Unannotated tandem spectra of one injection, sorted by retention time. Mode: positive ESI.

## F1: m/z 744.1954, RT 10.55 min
99.082 [18]
117.092 [38]
157.123 [24]
175.136 [25]
233.177 [21]
380.250 [17]
389.255 [19]
391.235 [18]
410.264 [25]
438.292 [25]
439.283 [25]
447.298 [33]
467.312 [22]
468.307 [29]
468.808 [17]
497.324 [27]
505.340 [28]
526.350 [26]
555.367 [18]
563.381 [23]
621.424 [21]
679.470 [23]
737.511 [22]
739.497 [19]
740.502 [98]
740.838 [100]
741.172 [59]
741.506 [30]

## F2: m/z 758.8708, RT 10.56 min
117.093 [35]
151.086 [30]
175.135 [38]
377.220 [32]
380.250 [31]
389.256 [41]
403.253 [29]
409.273 [41]
432.275 [48]
438.294 [36]
447.298 [42]
461.298 [42]
490.317 [42]
496.338 [27]
505.344 [37]
519.340 [38]
519.839 [27]
548.360 [48]
563.381 [35]
577.378 [33]
606.402 [31]
621.427 [36]
679.469 [45]
725.478 [32]
737.512 [45]
755.180 [100]
755.513 [100]
755.846 [60]

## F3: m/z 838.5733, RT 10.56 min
99.082 [1]
115.075 [1]
117.093 [1]
157.123 [1]
233.177 [1]
497.325 [1]
621.417 [1]
789.873 [1]
823.893 [1]
838.572 [100]

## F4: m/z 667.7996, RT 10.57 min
117.093 [1]
175.135 [1]
313.204 [1]
331.214 [1]
351.230 [1]
371.247 [1]
380.252 [1]
389.257 [1]
409.274 [1]
409.775 [1]
438.296 [1]
438.797 [1]
447.301 [2]
467.316 [1]
467.818 [1]
496.338 [1]
496.841 [1]
505.343 [1]
525.358 [1]
563.384 [1]
621.430 [1]
667.799 [100]

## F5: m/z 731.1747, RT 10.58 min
99.082 [1]
115.077 [1]
117.093 [1]
157.124 [1]
175.136 [1]
389.256 [1]
409.274 [1]
417.270 [1]
438.296 [1]
446.293 [1]
447.300 [1]
467.316 [1]
475.313 [1]
504.334 [1]
505.342 [1]
562.377 [1]
563.386 [1]
621.430 [1]
679.469 [1]
682.471 [1]
731.173 [100]

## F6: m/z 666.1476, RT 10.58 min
117.093 [39]
157.124 [23]
175.135 [31]
186.126 [25]
313.203 [30]
331.215 [30]
351.230 [28]
371.246 [23]
380.252 [48]
389.258 [70]
409.272 [66]
409.774 [29]
429.289 [22]
438.294 [81]
438.796 [40]
447.300 [100]
448.301 [23]
467.315 [70]
467.816 [30]
496.338 [63]
496.840 [28]
505.342 [71]
525.359 [41]
554.380 [24]
554.881 [20]
563.385 [64]
621.429 [76]
622.432 [22]

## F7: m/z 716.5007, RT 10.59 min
108.088 [1]
115.077 [1]
117.093 [2]
157.124 [1]
175.136 [1]
186.125 [1]
233.179 [1]
361.227 [1]
389.258 [1]
409.270 [1]
419.270 [1]
424.280 [1]
438.293 [1]
447.299 [1]
453.302 [1]
482.321 [1]
505.339 [1]
511.342 [1]
511.847 [1]
569.385 [1]
621.426 [1]
667.463 [1]
667.799 [2]
668.130 [2]
679.470 [1]
709.482 [1]
714.978 [9]
716.498 [100]

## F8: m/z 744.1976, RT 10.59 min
117.093 [44]
175.135 [40]
381.241 [27]
389.259 [30]
409.272 [35]
410.265 [38]
438.293 [43]
439.285 [51]
447.299 [50]
467.316 [25]
468.306 [41]
496.336 [28]
497.326 [39]
497.832 [28]
505.343 [41]
526.350 [36]
555.372 [24]
563.386 [31]
584.395 [24]
613.413 [24]
621.428 [36]
679.472 [35]
681.451 [23]
737.515 [38]
739.497 [26]
740.505 [100]
740.843 [70]
741.174 [51]

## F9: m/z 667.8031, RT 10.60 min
117.094 [1]
175.136 [1]
351.232 [1]
380.256 [1]
389.260 [1]
409.276 [1]
409.778 [1]
438.298 [1]
438.798 [1]
447.303 [2]
467.320 [1]
467.821 [1]
496.342 [1]
496.842 [1]
505.345 [1]
525.362 [1]
525.863 [1]
554.382 [1]
563.390 [1]
621.434 [1]
667.802 [100]

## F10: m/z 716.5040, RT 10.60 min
99.083 [1]
108.088 [1]
115.078 [1]
117.093 [1]
175.137 [1]
233.179 [1]
389.258 [1]
409.274 [1]
419.269 [1]
424.282 [1]
438.296 [1]
447.304 [1]
453.303 [1]
477.313 [1]
482.324 [1]
496.339 [1]
505.346 [1]
511.344 [1]
563.385 [1]
621.429 [1]
651.443 [1]
667.470 [1]
667.803 [2]
668.138 [1]
679.476 [1]
709.489 [1]
714.982 [4]
716.502 [100]

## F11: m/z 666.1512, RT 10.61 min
117.094 [57]
175.137 [42]
186.128 [29]
313.207 [39]
331.216 [32]
351.234 [37]
371.250 [35]
380.253 [57]
380.756 [25]
389.259 [77]
409.275 [88]
409.777 [32]
438.299 [100]
438.801 [52]
447.303 [100]
448.308 [24]
467.320 [81]
467.821 [48]
496.341 [65]
496.845 [36]
505.347 [76]
506.348 [25]
525.362 [50]
525.864 [31]
554.384 [28]
563.388 [78]
564.393 [25]
621.431 [88]

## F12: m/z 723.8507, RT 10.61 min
117.094 [53]
175.136 [36]
359.230 [32]
380.254 [36]
388.252 [49]
389.259 [44]
405.256 [41]
409.276 [47]
417.273 [60]
438.297 [46]
446.294 [66]
446.795 [31]
447.302 [56]
453.303 [35]
467.318 [43]
475.315 [69]
475.820 [31]
496.340 [39]
504.337 [62]
505.344 [42]
525.359 [34]
533.360 [50]
563.387 [34]
621.432 [31]
667.468 [98]
667.802 [100]
668.137 [72]
668.470 [33]

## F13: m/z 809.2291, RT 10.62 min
99.083 [1]
117.093 [1]
157.125 [1]
175.136 [1]
447.293 [1]
497.330 [1]
505.335 [1]
563.382 [1]
760.528 [1]
809.228 [100]

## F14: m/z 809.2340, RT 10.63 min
99.084 [1]
117.095 [1]
133.091 [1]
175.137 [1]
447.298 [1]
505.344 [1]
563.377 [1]
809.235 [100]

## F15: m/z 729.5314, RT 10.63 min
117.095 [41]
157.127 [31]
175.137 [29]
380.256 [28]
388.254 [32]
389.262 [43]
409.281 [31]
417.278 [40]
438.302 [37]
446.300 [55]
447.306 [56]
467.324 [36]
475.321 [58]
496.343 [31]
504.339 [45]
505.349 [43]
533.364 [35]
562.384 [34]
563.395 [42]
621.435 [55]
637.433 [30]
679.480 [44]
695.477 [28]
725.841 [78]
726.175 [81]
726.248 [55]
726.503 [100]
726.747 [36]

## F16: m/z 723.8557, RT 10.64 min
117.095 [74]
157.125 [40]
175.138 [50]
359.231 [41]
380.256 [43]
388.255 [65]
389.262 [49]
405.260 [58]
409.277 [63]
417.276 [99]
438.303 [78]
446.299 [84]
447.306 [65]
463.300 [46]
467.324 [66]
475.321 [89]
496.343 [50]
504.342 [67]
504.843 [36]
505.347 [58]
525.369 [37]
533.363 [54]
562.386 [45]
563.392 [47]
667.472 [83]
667.808 [100]
668.141 [58]
679.485 [37]

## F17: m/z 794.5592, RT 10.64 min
99.083 [1]
117.094 [1]
133.089 [1]
157.127 [1]
175.137 [1]
417.278 [1]
446.297 [1]
447.304 [1]
745.528 [1]
745.857 [1]
746.194 [1]
794.559 [100]

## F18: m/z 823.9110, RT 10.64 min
99.084 [1]
117.095 [1]
157.125 [1]
175.137 [1]
438.300 [1]
440.281 [1]
447.295 [1]
467.326 [1]
469.304 [1]
496.341 [1]
498.326 [1]
505.344 [1]
527.342 [1]
556.367 [1]
563.391 [1]
585.384 [1]
614.407 [1]
621.434 [1]
679.478 [1]
779.548 [1]
779.885 [1]
780.216 [1]
794.565 [1]
795.565 [1]
808.902 [1]
809.228 [1]
822.254 [5]
823.910 [100]

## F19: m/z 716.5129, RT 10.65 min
117.095 [1]
175.138 [1]
361.233 [1]
380.260 [1]
389.264 [1]
395.266 [1]
409.280 [1]
419.278 [1]
424.288 [1]
438.304 [1]
447.308 [1]
453.308 [1]
477.320 [1]
482.332 [1]
505.351 [1]
511.351 [1]
563.396 [1]
621.440 [1]
679.487 [1]
709.500 [1]
714.993 [1]
716.512 [100]

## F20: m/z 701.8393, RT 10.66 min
99.085 [1]
108.089 [1]
115.079 [1]
117.095 [2]
123.046 [1]
157.128 [1]
175.139 [2]
181.090 [1]
233.183 [1]
313.209 [1]
389.266 [1]
402.274 [1]
409.281 [1]
431.292 [1]
433.290 [1]
438.301 [1]
447.310 [2]
460.317 [1]
467.329 [1]
489.337 [1]
491.337 [1]
496.347 [1]
505.353 [1]
563.397 [1]
607.430 [1]
621.442 [1]
679.483 [1]
701.836 [100]

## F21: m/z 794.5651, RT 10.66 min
117.095 [1]
175.139 [1]
794.564 [100]

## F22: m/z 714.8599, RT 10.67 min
117.095 [99]
175.139 [70]
380.262 [48]
389.264 [78]
395.265 [66]
409.281 [60]
419.277 [57]
424.289 [92]
438.301 [72]
447.309 [83]
453.308 [93]
453.811 [48]
467.326 [74]
477.322 [61]
482.331 [100]
496.349 [51]
505.354 [76]
511.354 [91]
540.380 [63]
563.395 [57]
569.395 [50]
593.409 [46]
621.443 [70]
651.453 [57]
667.478 [68]
667.813 [53]
679.485 [88]
709.494 [63]

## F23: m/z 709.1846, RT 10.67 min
117.095 [74]
175.139 [37]
361.233 [44]
366.244 [61]
380.260 [48]
389.266 [61]
395.265 [64]
409.282 [48]
419.279 [68]
424.286 [98]
424.789 [48]
431.293 [39]
438.304 [75]
447.309 [60]
453.309 [100]
453.813 [38]
467.324 [63]
467.824 [38]
482.331 [82]
482.832 [40]
496.347 [58]
505.353 [35]
511.352 [63]
511.853 [35]
535.365 [36]
540.374 [57]
563.399 [33]
621.442 [33]

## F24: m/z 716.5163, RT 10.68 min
117.095 [1]
389.267 [1]
395.267 [1]
409.284 [1]
424.289 [1]
438.307 [1]
447.311 [1]
453.310 [1]
467.329 [1]
482.333 [1]
496.350 [1]
511.358 [1]
540.378 [1]
621.445 [1]
679.487 [1]
709.501 [1]
714.998 [1]
716.516 [100]

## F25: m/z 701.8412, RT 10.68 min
99.084 [1]
108.091 [1]
117.096 [1]
157.128 [1]
175.140 [1]
233.183 [1]
373.253 [1]
375.251 [1]
380.261 [1]
389.268 [1]
402.276 [1]
409.284 [1]
431.295 [1]
433.295 [1]
438.306 [1]
447.310 [1]
460.320 [1]
467.328 [1]
467.830 [1]
489.340 [1]
496.350 [1]
505.354 [1]
547.382 [1]
563.398 [1]
621.445 [1]
665.472 [1]
679.488 [1]
701.840 [100]

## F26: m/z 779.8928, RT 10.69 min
99.085 [1]
117.096 [1]
175.140 [1]
461.308 [1]
475.324 [1]
730.859 [1]
731.193 [1]
779.892 [100]

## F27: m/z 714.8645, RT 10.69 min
117.096 [77]
175.140 [62]
361.234 [53]
380.262 [53]
389.267 [78]
395.268 [70]
409.282 [59]
419.279 [64]
424.291 [92]
431.297 [50]
438.305 [77]
438.811 [55]
447.312 [94]
453.312 [95]
460.323 [67]
467.329 [91]
477.323 [53]
482.334 [100]
489.341 [52]
496.348 [61]
505.357 [79]
511.356 [98]
540.377 [54]
563.401 [67]
621.444 [69]
651.459 [57]
679.488 [93]
709.506 [79]

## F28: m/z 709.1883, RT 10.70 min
117.096 [79]
157.128 [41]
175.140 [53]
361.235 [42]
366.244 [55]
380.262 [51]
389.268 [60]
395.267 [75]
409.285 [76]
409.788 [39]
419.280 [55]
424.289 [89]
431.299 [40]
438.306 [65]
447.313 [65]
453.311 [100]
453.815 [45]
460.320 [38]
467.328 [67]
482.332 [88]
496.352 [55]
505.355 [41]
511.355 [77]
525.373 [38]
540.376 [52]
686.829 [49]
687.164 [44]
707.496 [55]

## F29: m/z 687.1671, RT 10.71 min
99.085 [1]
108.091 [1]
115.081 [1]
117.096 [2]
157.129 [1]
175.140 [2]
186.132 [1]
233.185 [1]
371.256 [1]
380.261 [1]
389.269 [2]
409.285 [2]
409.788 [1]
438.305 [2]
438.809 [1]
447.313 [2]
467.330 [2]
467.832 [1]
496.350 [1]
496.858 [1]
505.358 [2]
525.375 [1]
554.398 [1]
563.402 [1]
621.446 [1]
679.490 [2]
685.466 [1]
687.166 [100]

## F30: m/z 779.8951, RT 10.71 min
117.096 [1]
157.128 [1]
175.140 [1]
447.312 [1]
461.310 [1]
490.331 [1]
505.358 [1]
519.356 [1]
779.895 [100]

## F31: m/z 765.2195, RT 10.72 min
115.080 [1]
117.096 [1]
157.130 [1]
175.140 [1]
233.185 [1]
389.271 [1]
395.268 [1]
424.290 [1]
438.311 [1]
439.297 [1]
446.304 [1]
453.316 [1]
467.330 [1]
475.326 [1]
482.334 [1]
533.368 [1]
555.382 [1]
563.403 [1]
679.488 [1]
716.185 [1]
716.518 [1]
716.853 [1]
762.530 [1]
762.782 [3]
763.033 [3]
763.283 [2]
763.534 [1]
765.218 [100]

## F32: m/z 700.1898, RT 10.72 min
117.096 [86]
175.140 [55]
371.258 [48]
373.254 [67]
375.254 [62]
380.262 [61]
389.269 [92]
402.277 [75]
409.284 [76]
431.298 [93]
433.296 [71]
438.309 [91]
447.311 [100]
460.320 [84]
467.328 [79]
489.343 [92]
491.342 [71]
496.347 [68]
505.358 [91]
518.365 [61]
525.376 [49]
547.387 [59]
549.384 [60]
563.401 [72]
607.431 [62]
621.445 [85]
665.474 [81]
679.489 [95]

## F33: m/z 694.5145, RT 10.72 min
117.096 [36]
175.141 [27]
351.242 [26]
373.253 [34]
375.252 [33]
380.262 [36]
389.269 [44]
402.278 [47]
409.286 [47]
431.299 [67]
433.296 [39]
438.307 [71]
438.810 [24]
447.311 [51]
460.320 [60]
460.826 [29]
467.329 [39]
489.342 [52]
491.342 [28]
496.351 [31]
505.358 [31]
518.368 [35]
525.374 [29]
547.385 [25]
549.385 [23]
554.397 [23]
621.445 [24]
692.984 [100]

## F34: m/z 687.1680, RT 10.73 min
117.096 [1]
157.129 [1]
175.141 [1]
186.132 [1]
233.185 [1]
313.214 [1]
351.240 [1]
371.257 [1]
380.262 [1]
389.267 [1]
409.285 [2]
438.307 [2]
438.810 [1]
447.312 [2]
467.330 [2]
467.831 [1]
496.351 [1]
496.854 [1]
505.359 [1]
525.373 [1]
525.877 [1]
554.396 [1]
563.400 [1]
621.446 [1]
679.493 [2]
680.496 [1]
687.166 [100]

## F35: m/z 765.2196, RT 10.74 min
117.096 [1]
175.141 [1]
439.299 [1]
447.313 [1]
468.323 [1]
497.344 [1]
762.536 [1]
762.784 [1]
763.032 [1]
763.288 [1]
765.219 [100]

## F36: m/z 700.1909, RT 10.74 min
117.096 [55]
373.256 [55]
375.252 [49]
380.264 [44]
389.269 [68]
402.277 [70]
409.285 [69]
431.299 [69]
431.801 [51]
433.296 [66]
438.307 [59]
438.809 [51]
447.313 [73]
460.319 [100]
467.330 [62]
489.341 [76]
491.341 [48]
496.352 [60]
505.355 [66]
518.367 [53]
547.388 [45]
549.387 [48]
563.404 [48]
607.434 [40]
621.448 [60]
665.475 [58]
679.490 [72]
696.990 [41]

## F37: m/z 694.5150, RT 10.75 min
117.096 [62]
175.140 [44]
373.255 [61]
375.251 [51]
380.262 [60]
389.269 [52]
402.277 [63]
409.285 [75]
431.298 [80]
431.801 [35]
433.296 [56]
438.308 [87]
438.807 [34]
447.313 [70]
460.322 [90]
460.824 [41]
467.330 [70]
489.343 [65]
489.846 [41]
491.342 [36]
496.351 [53]
505.356 [52]
518.367 [60]
525.373 [45]
547.386 [42]
563.403 [36]
679.490 [44]
692.984 [100]

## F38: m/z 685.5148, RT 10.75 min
117.096 [34]
175.140 [31]
233.186 [17]
331.222 [17]
351.240 [20]
380.263 [28]
389.269 [35]
409.286 [38]
409.786 [20]
438.307 [42]
438.811 [21]
447.312 [39]
467.330 [34]
467.833 [22]
496.352 [36]
505.357 [40]
525.375 [26]
525.876 [17]
554.397 [17]
563.403 [37]
621.449 [39]
679.490 [41]
680.495 [18]
681.980 [50]
682.229 [83]
682.481 [100]
682.731 [57]
682.982 [24]

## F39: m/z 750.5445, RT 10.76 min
108.090 [1]
115.081 [1]
117.095 [1]
123.047 [1]
175.141 [1]
233.185 [1]
389.266 [1]
409.286 [1]
417.281 [1]
438.308 [1]
446.308 [1]
447.311 [1]
467.331 [1]
475.327 [1]
489.341 [1]
504.351 [1]
505.354 [1]
533.373 [1]
563.400 [1]
621.442 [1]
679.490 [1]
701.510 [1]
701.843 [2]
702.176 [2]
702.508 [1]
737.537 [1]
750.542 [100]

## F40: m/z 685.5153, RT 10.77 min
117.096 [34]
175.141 [30]
186.132 [22]
331.225 [19]
351.242 [20]
380.263 [36]
389.268 [54]
409.286 [51]
409.787 [23]
438.307 [62]
438.808 [26]
447.313 [59]
467.330 [67]
467.831 [30]
496.352 [42]
496.854 [25]
505.357 [56]
525.374 [42]
554.399 [24]
563.402 [39]
621.447 [43]
679.490 [60]
680.497 [24]
681.977 [52]
682.229 [87]
682.480 [100]
682.729 [54]
682.982 [20]

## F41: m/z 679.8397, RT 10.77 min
117.096 [43]
175.140 [39]
186.132 [24]
233.185 [18]
313.211 [24]
331.224 [21]
351.241 [28]
371.257 [27]
380.263 [58]
380.766 [20]
389.268 [60]
409.285 [89]
409.788 [30]
438.308 [100]
438.809 [45]
447.313 [63]
467.330 [93]
467.833 [40]
496.351 [65]
496.853 [33]
505.356 [47]
525.375 [42]
525.876 [28]
554.395 [32]
554.897 [20]
563.403 [32]
583.415 [24]
621.445 [29]

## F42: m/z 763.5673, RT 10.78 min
99.085 [36]
117.097 [54]
157.128 [37]
175.139 [41]
380.263 [31]
389.271 [46]
409.282 [35]
410.277 [52]
438.308 [39]
439.298 [41]
447.314 [48]
467.328 [56]
468.318 [49]
496.350 [34]
497.342 [53]
505.359 [35]
526.363 [58]
526.867 [31]
555.389 [45]
563.401 [47]
584.409 [38]
621.445 [36]
679.493 [54]
737.540 [41]
759.873 [98]
760.209 [100]
760.546 [62]
760.880 [32]

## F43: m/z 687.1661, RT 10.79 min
117.096 [1]
175.140 [1]
351.240 [1]
380.263 [1]
389.268 [1]
409.285 [1]
438.307 [1]
438.810 [1]
447.311 [1]
467.330 [1]
467.830 [1]
496.350 [1]
496.853 [1]
505.357 [1]
525.372 [1]
554.398 [1]
563.404 [1]
621.446 [1]
679.492 [1]
680.496 [1]
687.166 [100]

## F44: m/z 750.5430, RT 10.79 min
117.096 [1]
175.141 [1]
389.270 [1]
405.264 [1]
417.282 [1]
446.305 [1]
447.311 [1]
475.327 [1]
496.350 [1]
504.350 [1]
505.357 [1]
562.396 [1]
563.402 [1]
679.490 [1]
701.842 [1]
702.174 [1]
737.536 [1]
750.542 [100]

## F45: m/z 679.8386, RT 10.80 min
117.096 [45]
157.110 [19]
175.141 [35]
186.132 [19]
233.185 [20]
313.212 [29]
331.224 [22]
351.240 [33]
371.257 [28]
380.261 [65]
380.764 [27]
389.269 [67]
409.285 [97]
409.786 [35]
438.307 [92]
438.809 [47]
447.313 [81]
467.329 [100]
467.830 [41]
496.350 [65]
496.854 [36]
505.357 [47]
525.374 [56]
525.875 [30]
554.396 [38]
563.401 [38]
583.418 [24]
621.446 [31]

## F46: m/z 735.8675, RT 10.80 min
87.048 [1]
99.084 [1]
115.080 [1]
117.097 [1]
157.129 [1]
175.140 [1]
233.183 [1]
389.266 [1]
409.284 [1]
419.281 [1]
424.290 [1]
438.304 [1]
447.313 [1]
453.314 [1]
467.331 [1]
482.337 [1]
482.838 [1]
505.355 [1]
511.357 [1]
540.374 [1]
563.402 [1]
621.443 [1]
679.487 [1]
686.831 [2]
687.167 [4]
687.499 [3]
687.832 [1]
735.866 [100]

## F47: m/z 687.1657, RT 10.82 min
117.096 [1]
175.140 [1]
380.263 [1]
389.267 [1]
409.284 [1]
409.787 [1]
438.307 [1]
438.809 [1]
447.313 [1]
467.328 [1]
467.831 [1]
496.351 [1]
496.853 [1]
505.356 [1]
525.374 [1]
525.874 [1]
554.395 [1]
563.401 [1]
621.445 [1]
679.489 [1]
685.480 [1]
687.165 [100]

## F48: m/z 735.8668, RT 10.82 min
117.096 [1]
157.128 [1]
175.141 [1]
186.132 [1]
380.263 [1]
389.269 [1]
409.283 [1]
419.282 [1]
424.291 [1]
438.307 [1]
447.313 [1]
453.312 [1]
467.328 [1]
482.335 [1]
496.352 [1]
505.356 [1]
525.372 [1]
563.405 [1]
569.403 [1]
621.448 [1]
679.489 [1]
686.830 [2]
687.164 [2]
687.500 [2]
687.832 [1]
709.503 [1]
735.866 [100]

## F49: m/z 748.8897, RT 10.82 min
117.096 [55]
175.141 [40]
388.259 [45]
389.267 [54]
409.284 [47]
417.282 [46]
438.311 [41]
446.303 [71]
447.312 [75]
467.328 [47]
475.327 [77]
482.335 [39]
496.351 [38]
504.349 [48]
505.355 [49]
533.374 [66]
562.393 [54]
563.402 [49]
591.416 [38]
621.444 [60]
637.438 [36]
695.488 [36]
701.507 [39]
701.842 [39]
737.535 [52]
745.196 [82]
745.531 [100]
745.868 [56]

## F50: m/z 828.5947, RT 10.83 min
175.141 [1]
505.350 [1]
779.561 [1]
779.893 [1]
780.227 [1]
825.601 [1]
828.594 [100]

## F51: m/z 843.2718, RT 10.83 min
99.085 [1]
117.096 [1]
157.129 [1]
175.140 [1]
233.186 [1]
447.314 [1]
467.333 [1]
505.351 [1]
563.396 [1]
621.435 [1]
643.447 [1]
737.537 [1]
794.570 [1]
795.574 [1]
798.908 [1]
799.558 [1]
828.593 [1]
839.604 [1]
841.451 [1]
841.616 [3]
843.270 [100]

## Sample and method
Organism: Mus musculus
MS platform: maXis
Preparation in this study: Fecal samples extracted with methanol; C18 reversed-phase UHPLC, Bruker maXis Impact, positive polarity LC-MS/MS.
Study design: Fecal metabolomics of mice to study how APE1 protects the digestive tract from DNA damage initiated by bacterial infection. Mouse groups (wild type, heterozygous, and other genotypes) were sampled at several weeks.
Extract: methanol
Method: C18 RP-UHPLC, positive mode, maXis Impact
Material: feces
Dataset: SEED Mouse Fecal
